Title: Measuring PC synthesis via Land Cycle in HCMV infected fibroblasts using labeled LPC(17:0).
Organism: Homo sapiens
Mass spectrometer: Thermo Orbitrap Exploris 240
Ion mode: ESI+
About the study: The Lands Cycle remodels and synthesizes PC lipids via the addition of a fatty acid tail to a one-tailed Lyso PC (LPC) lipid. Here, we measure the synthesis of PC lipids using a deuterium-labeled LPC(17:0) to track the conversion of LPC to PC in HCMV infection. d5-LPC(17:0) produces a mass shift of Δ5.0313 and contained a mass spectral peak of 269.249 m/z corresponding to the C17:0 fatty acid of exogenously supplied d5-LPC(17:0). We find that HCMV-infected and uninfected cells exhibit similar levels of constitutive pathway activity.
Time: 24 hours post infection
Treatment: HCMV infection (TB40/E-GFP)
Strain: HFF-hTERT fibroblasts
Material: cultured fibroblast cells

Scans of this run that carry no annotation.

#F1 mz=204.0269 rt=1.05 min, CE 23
204.027/100
202.077/43
75.876/9
86.118/9
47.956/8
187.164/8
117.081/8

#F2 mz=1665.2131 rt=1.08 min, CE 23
379.753/100
869.096/96
534.852/95
1151.004/88
232.014/88
269.910/87
159.339/87
457.730/85
262.943/85
164.426/84
238.716/83
308.656/77

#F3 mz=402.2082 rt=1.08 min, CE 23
247.089/100
301.858/90
93.061/86
190.999/77
140.819/71

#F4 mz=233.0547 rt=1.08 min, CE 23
233.054/100
137.068/14
114.142/14
190.895/13

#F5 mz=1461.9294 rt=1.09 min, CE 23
1425.767/100
214.927/85
1127.871/71
779.152/71
818.253/66
1139.279/61
174.184/59

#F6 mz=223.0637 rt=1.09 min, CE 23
223.063/100
213.149/22
61.031/19
64.985/17
125.039/17
167.197/16
96.941/16
106.852/15
171.939/14

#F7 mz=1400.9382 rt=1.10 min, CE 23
202.089/100
202.066/94
388.384/59
954.791/58
280.088/56
346.327/52
1079.710/51
477.736/49
964.545/48
379.937/45

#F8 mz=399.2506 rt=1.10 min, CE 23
95.969/100
61.943/86
114.139/85

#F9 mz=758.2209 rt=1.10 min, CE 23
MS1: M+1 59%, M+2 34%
299.061/100
429.088/62
503.107/55
355.069/42
281.051/42
415.037/40
359.028/32
221.084/24
239.096/21
149.045/13
225.043/12
341.018/12
167.055/9
369.124/6
100.894/6
88.978/6
107.967/6
422.443/6
430.087/6
741.088/6
326.974/5
111.049/5

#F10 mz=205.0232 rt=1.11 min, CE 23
205.023/100
88.978/17
202.066/15
59.021/7
73.913/6
162.795/6
65.072/6
195.993/6

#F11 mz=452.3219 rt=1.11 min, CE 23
228.965/100
202.089/28
273.981/16
72.547/16
57.117/15
325.573/14
148.529/14

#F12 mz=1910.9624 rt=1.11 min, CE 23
202.089/100
322.078/84
1476.631/79
1147.821/75
672.098/71
228.970/69
217.987/69
188.390/68
279.156/67
252.086/66

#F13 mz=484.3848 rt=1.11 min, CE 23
172.086/100
323.130/86
124.004/84
58.077/76

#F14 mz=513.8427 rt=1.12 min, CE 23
228.964/100
64.012/62
275.315/62
145.849/58
267.998/52
105.084/51
117.138/49

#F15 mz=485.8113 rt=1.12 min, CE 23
228.963/100
191.159/81
77.955/79
64.053/74

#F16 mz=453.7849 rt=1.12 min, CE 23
203.085/100
248.033/20
210.775/18
72.069/16
151.183/16
192.913/15

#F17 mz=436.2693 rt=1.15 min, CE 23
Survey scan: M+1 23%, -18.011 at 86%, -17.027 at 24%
228.968/100
202.089/70
174.056/46
382.058/44
122.978/43
89.084/41

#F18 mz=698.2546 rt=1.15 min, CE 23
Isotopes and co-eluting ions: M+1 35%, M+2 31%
239.096/100
202.089/98
295.103/91
378.084/65
354.179/56
162.010/56
446.946/55
500.293/53

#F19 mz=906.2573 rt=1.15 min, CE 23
429.088/100
355.070/72
202.089/68
228.967/40
333.875/38
516.567/36
157.066/35
240.812/35
190.921/32

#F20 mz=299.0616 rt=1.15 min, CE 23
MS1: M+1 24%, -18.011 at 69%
202.089/100
299.062/100
225.127/68
167.036/51
126.964/51
96.034/50
80.948/49
268.160/49

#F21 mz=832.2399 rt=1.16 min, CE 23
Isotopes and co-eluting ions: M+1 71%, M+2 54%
355.070/100
299.062/23
239.096/21
503.108/16
228.966/11
281.051/11
124.027/9
779.795/9
526.954/9
566.316/8
377.309/8
221.084/8
429.093/8
192.207/7

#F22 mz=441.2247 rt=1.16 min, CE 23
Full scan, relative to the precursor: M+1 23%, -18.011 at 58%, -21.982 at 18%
441.224/100
228.967/6
158.953/4
145.899/4
61.078/4
221.168/4
78.095/3
77.940/3

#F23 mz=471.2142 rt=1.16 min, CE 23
471.215/100
359.665/17
281.874/16
77.024/14
294.737/14
60.982/14
149.964/14
246.959/13
177.894/13
188.791/12

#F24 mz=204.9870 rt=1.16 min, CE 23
204.987/100
88.978/28
143.823/10
97.071/9
77.067/9
124.107/9
192.081/9

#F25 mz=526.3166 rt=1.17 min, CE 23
202.089/100
197.945/53
271.915/50
126.149/46
73.972/45
121.006/41

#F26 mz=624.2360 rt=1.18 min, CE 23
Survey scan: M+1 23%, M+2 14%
75.690/100
112.223/93
151.320/89
241.560/88
139.734/82
231.329/82

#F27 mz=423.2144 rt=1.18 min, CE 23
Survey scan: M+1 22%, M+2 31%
326.109/100
113.940/88
346.670/84
53.042/80

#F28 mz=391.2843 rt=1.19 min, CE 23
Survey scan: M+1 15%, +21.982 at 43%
202.089/100
88.978/55
74.012/54
349.119/51
144.904/50
65.884/47
51.058/47
60.083/47

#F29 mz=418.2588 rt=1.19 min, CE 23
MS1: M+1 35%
202.089/100
228.964/74
61.984/52
71.903/51
226.767/49
213.242/49
400.101/48
82.003/48

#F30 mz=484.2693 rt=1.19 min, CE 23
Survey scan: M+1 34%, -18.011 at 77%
484.275/100
228.964/35
362.196/32
341.303/30
244.227/29
396.861/28
183.177/27
98.995/27

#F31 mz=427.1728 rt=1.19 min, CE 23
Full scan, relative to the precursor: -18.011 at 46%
427.173/100
404.662/24
252.007/24
271.190/23
341.148/22
93.866/21

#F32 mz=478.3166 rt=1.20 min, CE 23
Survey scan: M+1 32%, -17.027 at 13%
202.089/100
228.963/68
406.218/51
113.123/50
429.290/50
169.821/49

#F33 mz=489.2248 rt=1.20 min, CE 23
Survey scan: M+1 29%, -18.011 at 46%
489.224/100
202.089/10
56.908/7
314.238/5
252.286/5
98.014/5
357.269/5
339.967/5
356.313/5

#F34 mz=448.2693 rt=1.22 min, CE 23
88.978/100
316.919/71
407.022/70
234.935/66
324.684/61
206.131/57
242.172/57
186.161/57

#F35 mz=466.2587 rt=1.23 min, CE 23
202.089/100
319.674/72
88.978/57
204.236/49
56.974/45
63.029/44

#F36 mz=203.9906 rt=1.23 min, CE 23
203.991/100
148.072/14
82.983/13
101.927/13
110.104/12

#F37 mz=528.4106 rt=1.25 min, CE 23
71.888/100
478.125/97
504.768/96
133.980/92
298.919/91
189.063/87
112.972/86
340.110/85

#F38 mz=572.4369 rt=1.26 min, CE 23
228.966/100
368.797/64
190.125/58
227.821/56
276.202/56
522.067/55
69.014/54
298.734/54

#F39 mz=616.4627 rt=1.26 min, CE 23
243.810/100
513.443/82
302.995/81
351.189/78
268.301/78
166.043/73
166.807/73

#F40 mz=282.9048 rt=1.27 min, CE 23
202.089/100
228.965/63
118.160/55
265.961/50
132.142/50

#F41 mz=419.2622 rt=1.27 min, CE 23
228.965/100
88.978/81
98.958/75
280.084/72
258.096/71
135.863/67
62.962/66
50.023/64
280.104/63

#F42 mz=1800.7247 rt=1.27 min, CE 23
202.078/100
1310.400/20
260.328/18
171.895/18
258.876/18
248.467/16
1229.002/16
318.762/14

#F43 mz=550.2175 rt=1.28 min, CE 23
202.078/100
228.972/36
406.655/16
64.923/15
301.111/15
216.125/15
62.926/14
100.911/14
146.153/13

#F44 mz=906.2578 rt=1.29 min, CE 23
202.078/100
228.967/29
203.083/19
894.488/18
576.631/17
273.278/17
263.946/16

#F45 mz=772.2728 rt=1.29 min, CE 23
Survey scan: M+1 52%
202.078/100
731.412/21
768.331/20
603.748/18
94.894/18
116.132/17
150.119/17
115.980/16

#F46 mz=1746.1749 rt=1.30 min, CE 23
202.078/100
203.083/28
484.201/23
1643.346/21
1256.916/20
861.817/19
395.703/19
171.801/18
1325.520/18
496.247/18
204.800/17
196.366/17
521.243/17
345.012/17
204.787/17
204.098/17
522.713/16
1223.511/16
226.529/16
356.632/16
359.169/16
703.150/15

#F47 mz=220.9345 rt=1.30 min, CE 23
90.977/100
202.078/58
102.948/16
95.015/16
55.066/15

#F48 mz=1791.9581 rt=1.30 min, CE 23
202.078/100
1205.710/22
203.085/21
256.149/20
231.874/19
266.274/19
262.617/19
752.851/19
170.661/18
174.267/18
234.015/17
238.451/17

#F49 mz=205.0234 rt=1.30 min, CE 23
205.023/100
202.078/45
88.978/17
105.938/7
203.083/7
190.196/7
115.050/7
49.000/7
199.148/7

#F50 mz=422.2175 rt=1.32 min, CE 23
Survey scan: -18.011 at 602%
202.078/100
82.990/17
151.824/16
179.818/16
53.964/15
263.163/15

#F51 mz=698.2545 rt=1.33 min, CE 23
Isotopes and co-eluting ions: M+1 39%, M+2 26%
202.089/100
158.984/57
317.144/56
369.453/56
377.951/54
426.391/54
420.934/53
424.240/49
200.992/48
287.046/47

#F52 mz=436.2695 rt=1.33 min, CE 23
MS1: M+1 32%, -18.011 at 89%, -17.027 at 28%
65.620/100
66.551/99
64.699/99
228.966/98
164.349/93
63.450/91
158.222/91
60.784/85
87.480/85
62.519/85

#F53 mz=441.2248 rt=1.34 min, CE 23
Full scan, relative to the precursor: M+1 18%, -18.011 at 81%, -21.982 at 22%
441.225/100
113.072/4
188.808/4
147.968/4
282.186/3
82.961/3
274.215/3
406.907/3
230.873/3
374.915/3
256.020/3

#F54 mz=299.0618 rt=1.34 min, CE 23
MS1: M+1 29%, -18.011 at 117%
202.089/100
225.127/96
299.060/74
139.170/52
297.153/44
103.032/44

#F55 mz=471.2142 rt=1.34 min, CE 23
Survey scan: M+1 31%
471.214/100
228.965/23
233.778/20
296.011/18
355.346/18
262.909/15
122.165/14

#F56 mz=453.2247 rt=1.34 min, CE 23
453.225/100
155.968/21
416.143/18
169.201/17
70.059/17

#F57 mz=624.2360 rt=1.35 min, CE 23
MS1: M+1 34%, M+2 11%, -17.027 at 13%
246.987/100
309.262/96
141.894/94
372.732/92
99.023/90
164.097/89
256.249/88
146.924/79

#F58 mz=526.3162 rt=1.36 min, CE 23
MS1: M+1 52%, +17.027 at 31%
203.085/100
84.030/20
85.863/18
369.399/18
138.084/17
131.827/17
131.008/16

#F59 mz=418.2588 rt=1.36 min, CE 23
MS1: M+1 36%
202.089/100
337.311/52
225.991/52
150.984/51
99.923/51
155.143/46
81.882/45

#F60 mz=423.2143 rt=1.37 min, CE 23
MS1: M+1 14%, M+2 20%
423.214/100
75.660/7
165.506/6
66.368/6
121.940/6

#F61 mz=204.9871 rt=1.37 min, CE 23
204.987/100
88.978/16
103.877/10

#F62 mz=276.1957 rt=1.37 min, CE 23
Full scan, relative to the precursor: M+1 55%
276.196/100
99.979/39
69.050/31
118.049/27

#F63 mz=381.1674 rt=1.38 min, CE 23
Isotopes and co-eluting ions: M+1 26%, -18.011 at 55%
381.167/100
228.961/9
228.973/8
54.954/6
191.227/6
294.031/6
278.280/5
